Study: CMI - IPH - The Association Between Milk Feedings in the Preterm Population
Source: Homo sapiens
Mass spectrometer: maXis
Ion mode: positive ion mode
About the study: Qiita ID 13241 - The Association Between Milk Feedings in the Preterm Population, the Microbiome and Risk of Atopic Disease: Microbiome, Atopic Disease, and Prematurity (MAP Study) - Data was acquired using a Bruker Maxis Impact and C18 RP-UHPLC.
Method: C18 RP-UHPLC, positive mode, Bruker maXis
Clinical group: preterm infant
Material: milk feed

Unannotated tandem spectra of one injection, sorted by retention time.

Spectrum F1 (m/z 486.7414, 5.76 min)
381.6779 100
382.1778 57
310.1479 46
319.1537 31
382.6793 21
333.1529 18
319.6540 17
301.1447 15
267.1173 12
398.1827 10
333.6539 9
123.0401 9
276.1173 9
372.6687 9
139.0078 8
175.0240 8
347.1494 7
223.0920 7
147.1199 6
151.1089 6
415.2062 6
123.0791 6
399.1886 5
285.1027 5
373.1732 5
267.0873 5
193.1188 5
271.1172 5

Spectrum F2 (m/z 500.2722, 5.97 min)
500.2730 100
403.2211 56
290.1351 22
404.2234 10
239.0889 8
387.1931 7
197.0778 7
171.0330 6
123.0411 6
177.0862 5
237.1078 5
123.0799 5
138.0633 5
111.0786 5
279.1607 5
97.0629 4
181.0844 4
131.0016 4

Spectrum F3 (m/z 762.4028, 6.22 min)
516.3079 100
517.3116 25
276.0639 19
220.0364 14
546.3194 11
122.0599 10
152.0700 10
518.3120 8
564.3329 8
140.0702 7
123.0419 7
438.3009 6
181.0830 4
134.0582 4

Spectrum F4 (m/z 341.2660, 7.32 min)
341.2662 100
105.0329 12
163.0740 9
209.0760 7
123.0803 7
171.0283 4
109.1019 4
193.0359 4

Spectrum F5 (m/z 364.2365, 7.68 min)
237.1004 100
201.1478 49
219.0897 48
201.0788 36
183.0679 29
127.1109 16
275.1157 15
238.1039 11
145.1220 10
293.1255 9
130.9995 8
257.1033 8
112.9904 7
255.1081 6
239.0958 6
109.1023 5
149.0110 5
184.0714 5

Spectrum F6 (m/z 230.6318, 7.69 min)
219.0902 100
201.0793 76
183.0680 75
131.0018 46
112.9898 25
149.0097 21

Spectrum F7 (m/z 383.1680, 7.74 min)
219.1739 100
255.1169 12
123.0412 12
203.1432 11
220.1767 11
181.0812 9
121.0633 9
183.0625 8
137.0579 6
109.1018 6
167.9908 5
223.0914 4
193.0811 4
177.0872 4

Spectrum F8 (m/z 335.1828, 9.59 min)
123.0798 100
335.1825 91
333.1328 78
333.1986 69
193.0806 56
156.1386 55
93.0701 48
275.1289 48
219.0950 42
79.0580 41
273.1090 35

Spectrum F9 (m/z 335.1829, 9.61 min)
335.1816 100
193.0834 72
277.1397 59
333.1764 55
107.0847 54
111.0807 54
135.1146 54
165.0896 48
205.0840 48
123.0801 42
277.1774 41
81.0697 41
249.1450 40
317.1999 40

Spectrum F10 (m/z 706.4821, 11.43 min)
706.4825 100
123.0408 10
255.1202 9
197.0772 9
329.1555 8
181.0835 8
447.2900 8
209.0764 8
195.0984 7
438.2852 7
137.0569 6
496.3281 6
211.0952 6
505.3316 6
341.1557 6
385.1873 5
467.3059 5
237.1112 5
380.2492 5
387.1953 4
179.0689 4
325.1633 4
165.0509 4
525.3503 4
409.2672 4
679.4681 4
253.1020 3
621.4197 3
